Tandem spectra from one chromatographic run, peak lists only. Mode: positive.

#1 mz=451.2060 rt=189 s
mz_values = { 153.047,157.074,181.055,206.952,325.118,358.901,375.440,387.173,393.209,421.165 };
intensity_values = { 74.5,100.0,96.1,78.4,72.6,72.6,92.1,84.3,88.2,76.5 };

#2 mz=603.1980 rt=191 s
mz_values = { 165.056,265.143,267.117,311.286,320.130,354.218,521.262,539.159,601.239,603.202 };
intensity_values = { 27.6,22.4,19.0,23.6,21.3,19.0,32.8,29.3,24.7,100.0 };

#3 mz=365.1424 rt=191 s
mz_values = { 148.858,202.059,264.136,283.085,318.054,319.095,326.796,344.110,348.796,349.212 };
intensity_values = { 76.0,98.2,96.3,100.0,70.4,87.1,72.2,79.7,90.8,77.8 };

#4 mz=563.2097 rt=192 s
mz_values = { 181.049,267.149,281.131,285.268,321.127,355.140,402.474,455.168,561.179,561.269 };
intensity_values = { 81.8,81.8,83.6,90.9,94.6,100.0,92.8,83.6,80.0,78.2 };

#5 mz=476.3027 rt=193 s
mz_values = { 98.023,134.091,181.049,184.075,211.073,221.138,225.085,250.139,311.139,459.280 };
intensity_values = { 31.5,31.5,25.9,26.5,25.9,100.0,25.3,24.7,25.9,96.9 };

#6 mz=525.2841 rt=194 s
mz_values = { 122.040,169.059,228.129,259.268,287.146,319.928,388.938,444.132,480.985,525.290 };
intensity_values = { 22.8,21.2,19.7,16.6,17.4,18.2,17.0,17.0,25.1,100.0 };

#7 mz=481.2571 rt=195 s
mz_values = { 137.062,145.106,151.076,207.064,207.098,279.139,371.103,413.133,479.109,481.257 };
intensity_values = { 24.7,27.5,25.3,25.8,31.3,23.6,45.6,25.3,31.9,100.0 };

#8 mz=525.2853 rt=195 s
mz_values = { 206.117,219.094,263.965,283.147,284.153,309.130,329.081,523.278,523.779,525.284 };
intensity_values = { 19.3,17.8,17.0,20.1,16.2,18.9,16.6,18.2,17.8,100.0 };

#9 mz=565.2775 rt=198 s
mz_values = { 237.096,277.104,283.113,323.154,415.393,433.164,469.116,532.162,563.131,565.281 };
intensity_values = { 22.7,20.7,22.2,24.6,21.2,27.1,22.2,20.7,23.2,100.0 };

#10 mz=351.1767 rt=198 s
mz_values = { 153.055,206.984,207.058,234.123,266.084,270.059,310.090,311.093,349.157,351.175 };
intensity_values = { 43.4,36.3,40.7,38.9,47.8,46.9,100.0,50.4,44.2,38.9 };

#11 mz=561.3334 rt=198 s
mz_values = { 267.104,295.147,296.160,333.126,337.119,365.122,452.230,497.217,510.023,559.252 };
intensity_values = { 86.2,100.0,75.9,82.8,74.2,81.1,91.4,79.3,77.6,77.6 };

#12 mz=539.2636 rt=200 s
mz_values = { 182.058,193.127,219.102,222.038,233.119,255.080,295.141,325.096,400.070,539.271 };
intensity_values = { 32.4,43.9,34.4,31.8,32.4,37.8,36.5,39.2,40.6,100.0 };

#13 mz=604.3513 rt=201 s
mz_values = { 133.083,177.107,219.111,245.034,333.141,508.168,587.326,587.411,588.311,604.343 };
intensity_values = { 36.1,29.0,30.3,31.0,33.5,43.9,91.6,32.9,52.2,100.0 };

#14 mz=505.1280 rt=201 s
mz_values = { 107.086,137.102,159.061,205.050,233.147,237.087,266.132,283.164,335.145,505.130 };
intensity_values = { 50.9,53.7,45.4,47.2,39.8,51.9,40.7,37.0,38.9,100.0 };

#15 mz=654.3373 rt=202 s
mz_values = { 181.055,260.143,305.136,311.177,329.164,481.129,635.370,644.342,644.877,652.432 };
intensity_values = { 70.9,52.3,52.3,65.1,53.5,56.9,100.0,59.3,66.3,54.6 };

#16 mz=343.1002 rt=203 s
mz_values = { 122.987,130.129,137.059,140.041,163.073,181.048,182.057,204.181,221.116,325.091 };
intensity_values = { 53.2,50.4,80.7,72.5,76.1,100.0,81.6,48.6,49.5,69.7 };

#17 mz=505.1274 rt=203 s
mz_values = { 133.856,177.160,205.090,209.153,217.127,327.170,473.675,501.991,502.281,505.134 };
intensity_values = { 22.9,16.7,17.8,23.3,19.0,21.7,18.2,16.3,17.4,100.0 };

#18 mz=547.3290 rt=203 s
mz_values = { 131.064,135.100,245.948,283.167,337.116,447.224,460.171,463.109,545.254,545.784 };
intensity_values = { 78.8,77.2,63.6,77.2,86.3,68.2,100.0,81.8,89.4,66.7 };

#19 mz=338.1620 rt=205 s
mz_values = { 115.035,197.964,232.127,245.115,260.127,305.157,306.076,327.166,335.685,338.162 };
intensity_values = { 7.0,8.1,9.8,7.6,7.2,10.5,8.1,8.1,8.3,100.0 };

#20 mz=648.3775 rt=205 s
mz_values = { 132.900,133.079,144.900,335.200,367.225,400.145,569.289,611.325,631.346,648.381 };
intensity_values = { 70.5,60.2,61.4,67.0,48.9,50.0,60.2,48.9,100.0,70.5 };

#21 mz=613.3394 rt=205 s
mz_values = { 122.035,209.108,264.087,434.931,435.250,527.493,611.294,611.331,611.813,613.338 };
intensity_values = { 16.4,17.6,13.1,13.6,14.8,16.1,15.9,29.2,29.0,100.0 };

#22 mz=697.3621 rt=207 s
mz_values = { 267.179,309.168,321.110,413.294,430.174,474.272,519.102,654.658,690.325,697.357 };
intensity_values = { 24.7,24.7,24.1,30.1,30.1,23.5,34.9,26.5,24.7,100.0 };

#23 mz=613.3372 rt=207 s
mz_values = { 317.174,347.826,443.071,486.083,554.119,561.396,610.193,611.314,611.364,613.341 };
intensity_values = { 10.2,11.6,10.0,10.7,10.5,12.7,10.2,17.3,10.2,100.0 };

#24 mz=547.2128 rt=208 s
mz_values = { 205.064,233.165,261.133,397.184,408.087,508.972,526.998,544.213,545.283,547.218 };
intensity_values = { 22.1,22.6,21.7,21.3,23.0,23.4,20.8,23.8,21.7,100.0 };

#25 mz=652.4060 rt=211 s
mz_values = { 235.059,236.064,239.033,292.153,319.821,328.128,333.148,635.401,636.402,652.400 };
intensity_values = { 40.6,39.6,41.4,39.6,42.3,36.9,42.3,37.8,72.1,100.0 };

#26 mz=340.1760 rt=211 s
mz_values = { 133.089,163.076,188.104,197.108,232.120,283.174,329.196,338.343,338.672,340.176 };
intensity_values = { 13.9,28.9,13.4,13.7,15.5,19.3,16.7,13.1,13.9,100.0 };

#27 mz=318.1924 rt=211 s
mz_values = { 98.953,140.002,152.076,155.090,169.061,177.123,186.122,243.134,261.110,303.047 };
intensity_values = { 90.4,73.1,75.0,75.0,80.8,80.8,100.0,94.2,75.0,88.5 };

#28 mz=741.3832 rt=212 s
mz_values = { 130.984,181.046,472.294,495.714,537.035,666.896,677.371,690.090,716.401,741.387 };
intensity_values = { 8.6,9.3,9.5,10.3,9.9,13.0,10.1,10.1,9.3,100.0 };

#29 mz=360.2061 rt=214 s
mz_values = { 219.126,232.132,241.140,313.044,331.156,351.198,351.697,352.199,357.702,360.203 };
intensity_values = { 59.0,60.3,32.3,36.6,44.7,100.0,63.3,52.2,36.6,52.8 };

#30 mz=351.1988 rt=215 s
mz_values = { 98.976,205.001,221.131,310.090,311.098,319.095,324.020,329.142,349.163,349.202 };
intensity_values = { 34.4,31.2,31.2,100.0,31.9,39.4,36.3,33.7,31.9,76.3 };

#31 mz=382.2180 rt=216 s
mz_values = { 177.113,242.059,248.140,260.031,311.662,312.091,329.698,373.730,379.245,382.217 };
intensity_values = { 26.0,20.1,100.0,20.4,22.7,21.2,25.3,21.9,20.1,36.8 };

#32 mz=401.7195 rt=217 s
mz_values = { 211.095,252.120,263.084,274.117,330.103,393.204,393.713,394.721,399.240,400.189 };
intensity_values = { 100.0,56.0,48.0,54.0,54.0,49.0,81.0,59.0,57.0,51.0 };

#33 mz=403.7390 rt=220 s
mz_values = { 154.964,161.061,210.111,219.117,254.150,276.168,287.147,343.096,395.229,395.728 };
intensity_values = { 54.3,49.5,51.5,52.4,60.2,49.5,67.0,62.2,78.7,100.0 };

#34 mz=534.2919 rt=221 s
mz_values = { 177.105,358.758,392.672,433.662,488.580,523.309,528.326,530.772,531.176,534.291 };
intensity_values = { 41.8,50.0,50.0,44.6,59.1,66.4,52.7,49.1,56.3,100.0 };

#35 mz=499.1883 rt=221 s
mz_values = { 137.055,147.074,187.968,295.151,307.177,376.212,398.225,413.275,489.473,497.180 };
intensity_values = { 81.0,74.1,65.5,74.1,100.0,70.6,69.0,69.0,70.6,94.8 };

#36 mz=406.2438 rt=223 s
mz_values = { 115.047,124.086,133.086,177.109,199.123,221.135,265.168,354.218,391.166,406.244 };
intensity_values = { 49.6,50.4,69.1,79.7,83.7,100.0,86.2,56.1,47.1,71.5 };

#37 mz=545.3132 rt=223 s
mz_values = { 133.083,181.049,353.091,486.052,489.481,498.261,534.285,541.643,543.215,545.314 };
intensity_values = { 18.3,49.0,17.2,17.2,34.2,21.8,29.6,18.0,23.9,100.0 };

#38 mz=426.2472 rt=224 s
mz_values = { 153.047,153.064,278.049,340.214,417.238,417.733,418.242,423.189,424.231,426.243 };
intensity_values = { 53.3,63.4,55.6,60.0,91.1,66.7,54.4,54.4,61.1,100.0 };

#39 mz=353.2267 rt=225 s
mz_values = { 159.116,185.126,241.084,259.803,269.925,300.847,313.118,351.180,351.216,353.228 };
intensity_values = { 17.6,17.6,18.8,23.8,16.0,17.2,18.0,53.3,29.9,100.0 };

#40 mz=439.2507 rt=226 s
mz_values = { 188.098,232.907,233.079,277.160,428.260,436.245,436.772,437.198,437.237,439.254 };
intensity_values = { 18.1,15.9,67.7,14.8,37.0,15.0,28.7,15.9,24.0,100.0 };

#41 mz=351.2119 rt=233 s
mz_values = { 100.993,125.100,127.113,129.062,175.079,256.835,277.973,335.196,349.200,351.213 };
intensity_values = { 31.5,28.2,26.5,28.7,32.1,28.2,27.6,28.2,46.4,100.0 };

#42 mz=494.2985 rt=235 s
mz_values = { 193.121,221.155,287.182,313.855,362.848,450.661,473.920,474.251,479.238,492.551 };
intensity_values = { 53.9,67.3,75.0,60.6,56.7,66.4,62.5,55.8,100.0,52.9 };

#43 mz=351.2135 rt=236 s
mz_values = { 109.062,116.843,121.875,126.101,175.809,233.895,249.117,293.139,349.200,351.215 };
intensity_values = { 32.1,45.3,32.1,24.8,36.5,25.5,29.2,28.5,75.2,100.0 };

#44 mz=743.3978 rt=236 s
mz_values = { 197.139,237.832,468.082,510.396,657.044,694.101,718.203,730.722,740.402,740.919 };
intensity_values = { 96.9,79.7,73.5,71.9,76.6,75.0,100.0,79.7,78.1,76.6 };

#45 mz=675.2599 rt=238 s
mz_values = { 151.038,181.051,274.965,313.091,314.094,327.160,343.100,443.176,634.147,661.261 };
intensity_values = { 100.0,33.3,21.8,29.2,20.1,26.9,23.8,19.7,23.1,19.7 };

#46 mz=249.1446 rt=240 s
mz_values = { 135.049,151.123,185.051,239.988,247.098,247.134,249.147 };
intensity_values = { 15.1,9.5,17.5,8.1,14.7,27.4,100.0 };

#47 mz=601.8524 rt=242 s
mz_values = { 183.039,247.079,364.142,365.199,511.305,551.850,599.375,599.864,599.974,601.853 };
intensity_values = { 24.2,26.5,25.1,23.8,24.2,29.2,53.8,37.7,25.6,100.0 };

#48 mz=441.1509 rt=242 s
mz_values = { 131.926,145.022,221.134,309.214,331.229,343.084,389.299,438.720,439.308,441.154 };
intensity_values = { 69.6,84.0,87.5,67.9,94.7,100.0,73.2,87.5,75.0,87.5 };

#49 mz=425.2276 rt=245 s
mz_values = { 188.106,199.124,210.116,213.096,221.139,243.147,287.146,316.101,417.909,423.229 };
intensity_values = { 32.0,33.1,100.0,31.4,41.3,29.1,33.1,36.0,30.2,60.5 };

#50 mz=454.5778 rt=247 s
mz_values = { 221.134,228.162,243.156,265.159,272.827,301.839,302.182,346.203,447.248,452.304 };
intensity_values = { 66.6,58.8,100.0,61.8,54.9,69.6,58.8,56.9,88.3,54.9 };

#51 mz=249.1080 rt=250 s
mz_values = { 105.069,115.957,117.963,135.049,187.109,200.256,203.079,210.119,247.098,249.108 };
intensity_values = { 31.1,26.7,33.3,62.2,35.5,36.3,30.4,35.5,33.3,100.0 };

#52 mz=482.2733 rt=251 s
mz_values = { 102.063,232.136,265.169,287.173,375.216,469.940,471.455,476.934,477.266,479.243 };
intensity_values = { 44.6,55.4,44.6,83.4,43.2,47.5,51.1,71.9,49.6,100.0 };

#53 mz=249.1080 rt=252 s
mz_values = { 105.073,134.059,135.056,184.799,201.056,202.020,227.973,229.161,233.983,249.109 };
intensity_values = { 59.5,52.7,66.2,78.4,56.8,75.7,70.3,54.1,50.0,100.0 };

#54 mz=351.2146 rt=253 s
mz_values = { 123.040,235.111,249.133,274.951,293.137,331.204,342.141,349.015,349.199,351.212 };
intensity_values = { 15.4,20.6,18.6,15.4,15.4,15.0,22.3,21.5,36.0,100.0 };

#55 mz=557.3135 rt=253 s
mz_values = { 207.024,243.150,342.693,390.226,523.497,527.302,539.344,550.672,555.287,557.315 };
intensity_values = { 38.5,37.8,39.2,42.7,38.5,39.9,58.1,41.3,43.4,100.0 };

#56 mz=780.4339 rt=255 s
mz_values = { 329.135,337.196,387.741,578.286,605.252,629.628,764.608,777.930,778.468,780.442 };
intensity_values = { 31.5,29.2,35.7,31.0,34.5,30.3,28.0,50.6,29.8,100.0 };

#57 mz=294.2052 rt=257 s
mz_values = { 181.089,189.866,191.099,212.106,213.087,248.204,278.179,279.145,283.107,294.205 };
intensity_values = { 68.3,52.4,57.1,87.3,79.4,57.1,52.4,65.1,73.0,100.0 };

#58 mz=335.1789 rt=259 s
mz_values = { 137.062,205.135,212.066,214.169,232.102,241.069,272.830,275.126,293.072,329.362 };
intensity_values = { 66.7,66.7,65.2,83.4,74.3,71.2,84.8,65.2,63.7,100.0 };

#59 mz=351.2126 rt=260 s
mz_values = { 86.014,149.070,201.073,204.181,237.111,238.102,329.821,333.205,349.200,351.214 };
intensity_values = { 8.2,7.3,9.1,8.6,8.2,8.8,9.5,8.2,21.5,100.0 };

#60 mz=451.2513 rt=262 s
mz_values = { 140.065,144.094,257.814,287.183,291.167,321.107,410.039,433.989,449.250,451.255 };
intensity_values = { 37.2,40.6,38.5,34.4,33.8,38.5,39.9,45.9,100.0,79.7 };

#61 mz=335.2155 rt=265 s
mz_values = { 106.141,117.891,168.074,260.044,295.168,301.141,315.698,333.148,333.203,335.213 };
intensity_values = { 35.5,48.4,37.9,41.1,33.9,40.3,36.3,33.9,40.3,100.0 };

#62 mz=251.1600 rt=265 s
mz_values = { 118.023,123.115,180.073,181.990,182.794,225.907,246.001,249.107,249.148,251.162 };
intensity_values = { 22.1,23.0,31.4,18.6,28.9,33.3,17.7,21.1,24.5,100.0 };

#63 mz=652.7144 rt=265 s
mz_values = { 222.138,261.103,311.061,448.770,581.070,584.312,624.032,649.839,650.108,650.359 };
intensity_values = { 62.2,70.8,73.2,62.2,75.6,90.2,73.2,78.0,78.0,100.0 };

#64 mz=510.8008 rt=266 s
mz_values = { 137.022,210.116,221.134,255.124,265.171,373.972,410.495,461.012,497.164,506.532 };
intensity_values = { 60.2,65.9,100.0,87.5,80.7,68.2,61.4,78.4,61.4,62.5 };

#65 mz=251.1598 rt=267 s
mz_values = { 80.903,90.112,107.082,131.080,171.091,185.972,211.986,245.960,249.141,251.163 };
intensity_values = { 8.1,20.9,12.5,21.6,4.8,20.5,18.7,16.1,15.0,100.0 };

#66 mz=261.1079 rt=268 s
mz_values = { 119.022,123.914,171.120,185.127,208.194,216.163,225.001,225.169,242.121,261.108 };
intensity_values = { 8.5,7.3,6.8,7.5,10.2,6.8,9.3,8.1,8.8,100.0 };

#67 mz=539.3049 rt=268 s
mz_values = { 143.857,210.122,272.833,301.842,392.234,508.478,531.882,536.334,537.340,539.308 };
intensity_values = { 40.4,38.5,42.9,43.6,36.5,39.7,40.4,42.3,100.0,64.1 };

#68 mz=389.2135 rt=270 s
mz_values = { 133.962,149.026,158.119,188.131,293.143,298.078,309.141,321.167,371.204,387.263 };
intensity_values = { 95.9,89.6,89.6,87.5,91.7,100.0,85.4,87.5,100.0,93.8 };

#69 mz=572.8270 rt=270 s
mz_values = { 333.177,337.103,410.249,550.471,556.574,556.647,569.076,570.819,571.067,572.826 };
intensity_values = { 61.1,66.7,58.4,61.1,59.3,63.0,62.0,88.9,61.1,100.0 };

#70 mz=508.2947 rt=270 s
mz_values = { 261.103,262.112,333.111,360.883,391.213,397.157,454.128,466.872,499.848,506.769 };
intensity_values = { 71.8,64.1,64.1,75.7,100.0,62.8,79.5,80.8,82.1,60.2 };

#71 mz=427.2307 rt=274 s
mz_values = { 191.069,219.082,291.214,307.233,374.727,388.129,409.217,413.221,425.216,427.226 };
intensity_values = { 22.8,21.8,23.3,27.2,24.8,22.3,27.2,31.7,48.0,100.0 };

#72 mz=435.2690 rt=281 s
mz_values = { 121.065,211.078,216.087,291.293,311.160,319.230,376.239,387.125,433.250,435.269 };
intensity_values = { 22.7,28.0,21.3,25.1,21.7,25.1,25.6,34.8,30.9,100.0 };

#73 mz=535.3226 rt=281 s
mz_values = { 177.131,206.071,235.795,373.207,450.750,475.526,509.430,510.621,533.302,535.324 };
intensity_values = { 35.2,42.3,39.4,43.0,43.7,38.7,50.7,45.8,54.2,100.0 };

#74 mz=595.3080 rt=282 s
mz_values = { 121.070,235.813,307.163,326.170,379.211,409.822,548.689,590.744,591.175,593.323 };
intensity_values = { 32.9,41.2,34.7,32.9,42.4,41.2,34.1,34.7,40.6,100.0 };

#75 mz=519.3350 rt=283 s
mz_values = { 254.140,267.869,273.077,303.127,331.182,362.420,484.974,511.561,517.127,517.292 };
intensity_values = { 86.1,100.0,80.5,90.3,86.1,80.5,94.4,98.6,79.1,84.7 };

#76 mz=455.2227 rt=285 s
mz_values = { 123.082,133.086,144.079,164.045,238.010,270.914,327.210,342.056,453.212,455.228 };
intensity_values = { 15.5,12.0,13.0,13.0,12.7,12.5,12.7,12.7,11.7,100.0 };

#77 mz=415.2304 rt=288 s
mz_values = { 125.093,153.094,173.078,268.009,272.193,313.196,333.206,397.237,413.242,415.230 };
intensity_values = { 41.2,39.5,37.0,47.1,42.0,47.1,36.1,53.8,37.8,100.0 };

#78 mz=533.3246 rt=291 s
mz_values = { 134.089,215.114,244.823,306.010,353.728,445.240,482.811,507.841,520.664,531.299 };
intensity_values = { 100.0,95.3,84.4,93.8,90.6,82.8,84.4,98.4,93.8,90.6 };

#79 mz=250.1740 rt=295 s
mz_values = { 113.963,128.983,129.037,130.027,148.126,152.059,169.963,176.068,190.066,248.133 };
intensity_values = { 81.0,86.2,79.3,70.7,63.8,65.5,67.2,86.2,100.0,86.2 };

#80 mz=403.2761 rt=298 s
mz_values = { 123.119,129.012,226.215,227.219,259.162,270.292,271.248,284.942,383.236,401.225 };
intensity_values = { 17.2,18.7,100.0,21.6,22.8,17.9,29.9,18.3,18.7,31.0 };

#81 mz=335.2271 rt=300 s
mz_values = { 123.064,149.024,165.058,209.056,247.079,293.178,294.034,297.182,324.128,328.226 };
intensity_values = { 86.8,71.7,94.4,79.2,79.2,100.0,92.5,86.8,88.6,83.0 };

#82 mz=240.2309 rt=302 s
mz_values = { 91.967,144.869,163.078,179.113,186.133,191.058,200.053,223.136,233.043,236.107 };
intensity_values = { 35.2,63.0,64.8,100.0,61.1,70.4,87.0,59.2,75.9,85.2 };

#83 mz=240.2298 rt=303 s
mz_values = { 105.037,128.926,133.104,155.187,164.073,224.140,240.232 };
intensity_values = { 26.5,21.3,31.6,34.6,30.9,33.8,100.0 };

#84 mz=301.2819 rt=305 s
mz_values = { 95.085,102.946,129.053,177.160,207.124,240.229,241.246,299.176,299.195,301.285 };
intensity_values = { 22.1,24.4,18.0,18.4,23.5,100.0,20.3,15.2,19.4,30.0 };

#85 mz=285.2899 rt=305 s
mz_values = { 103.041,109.064,125.066,181.907,186.013,213.142,240.239,247.245,265.227,283.156 };
intensity_values = { 74.3,74.3,78.6,71.4,65.7,62.9,75.7,67.2,72.9,100.0 };

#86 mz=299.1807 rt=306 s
mz_values = { 151.071,231.100,240.239,240.272,241.251,257.167,257.243,275.262,281.054,299.182 };
intensity_values = { 12.0,12.6,51.2,10.8,12.9,19.8,12.3,11.1,12.9,100.0 };

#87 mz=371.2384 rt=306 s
mz_values = { 195.140,210.977,261.120,265.101,298.064,307.243,363.178,369.311,369.356,371.238 };
intensity_values = { 37.0,36.1,37.8,32.8,26.9,31.9,27.7,40.3,26.9,100.0 };

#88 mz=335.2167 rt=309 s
mz_values = { 100.919,199.777,219.111,231.200,232.178,264.159,298.161,313.943,318.208,335.217 };
intensity_values = { 17.1,24.7,16.7,17.4,15.3,19.9,15.7,13.6,14.3,100.0 };

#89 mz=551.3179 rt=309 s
mz_values = { 190.121,227.135,265.163,285.846,318.108,353.821,517.553,527.494,533.030,549.369 };
intensity_values = { 47.3,44.2,40.3,45.7,42.6,52.0,40.3,51.2,43.4,100.0 };

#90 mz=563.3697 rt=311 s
mz_values = { 210.117,268.078,281.088,326.210,401.241,410.415,415.241,484.856,538.111,561.339 };
intensity_values = { 58.8,70.6,68.2,61.2,58.8,69.4,80.0,61.2,61.2,100.0 };

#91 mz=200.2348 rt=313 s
mz_values = { 106.987,156.135,177.982,183.007,184.169,200.238 };
intensity_values = { 25.4,13.0,32.6,27.5,15.2,100.0 };

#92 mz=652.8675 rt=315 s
mz_values = { 244.275,357.176,365.149,423.128,580.979,591.411,630.388,641.357,650.621,652.860 };
intensity_values = { 19.7,25.6,32.3,24.4,20.5,24.8,22.8,33.5,28.4,100.0 };

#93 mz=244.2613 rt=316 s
mz_values = { 135.051,171.826,178.001,182.050,198.141,201.072,207.121,218.140,224.139,244.263 };
intensity_values = { 24.9,11.4,11.9,12.7,11.9,10.4,12.7,11.7,19.3,100.0 };

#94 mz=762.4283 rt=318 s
mz_values = { 184.072,283.177,365.134,497.524,548.148,759.159,759.400,760.163,760.447,762.438 };
intensity_values = { 18.7,19.5,18.7,22.6,24.5,25.7,24.5,20.6,24.5,100.0 };

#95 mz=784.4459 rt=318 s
mz_values = { 130.029,344.712,613.330,622.621,653.824,719.393,735.551,782.177,782.446,784.446 };
intensity_values = { 93.2,71.3,71.3,76.7,69.9,68.5,67.1,67.1,82.2,100.0 };

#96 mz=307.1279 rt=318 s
mz_values = { 121.085,196.103,223.095,267.710,287.157,290.203,298.166,305.164,305.213,307.130 };
intensity_values = { 80.8,75.0,86.5,86.5,98.1,76.9,92.3,92.3,100.0,90.4 };

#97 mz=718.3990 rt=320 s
mz_values = { 133.086,185.113,211.119,280.117,446.757,473.216,572.671,600.859,715.390,715.440 };
intensity_values = { 78.3,81.6,86.7,81.6,85.0,100.0,86.7,85.0,98.3,80.0 };

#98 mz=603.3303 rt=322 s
mz_values = { 198.948,227.018,239.098,293.198,343.213,393.295,559.987,579.253,601.650,603.339 };
intensity_values = { 29.8,36.0,29.2,31.7,31.7,29.8,28.6,36.0,29.2,100.0 };

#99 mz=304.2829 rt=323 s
mz_values = { 123.115,152.096,179.065,230.238,256.256,261.180,282.050,285.278,286.270,304.286 };
intensity_values = { 8.7,8.5,8.9,11.9,29.3,11.0,9.2,11.0,10.1,100.0 };

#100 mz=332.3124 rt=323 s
mz_values = { 235.126,270.125,277.257,279.119,291.086,314.949,316.799,317.182,329.233,332.317 };
intensity_values = { 25.0,34.9,23.4,26.0,27.6,27.6,29.7,23.4,26.6,100.0 };

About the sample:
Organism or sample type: Homo sapiens
Mass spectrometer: maXis
Extract: ethanol-water (1:1)
Method: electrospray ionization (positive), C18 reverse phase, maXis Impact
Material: skin swab
Clinical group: healthy
Dataset: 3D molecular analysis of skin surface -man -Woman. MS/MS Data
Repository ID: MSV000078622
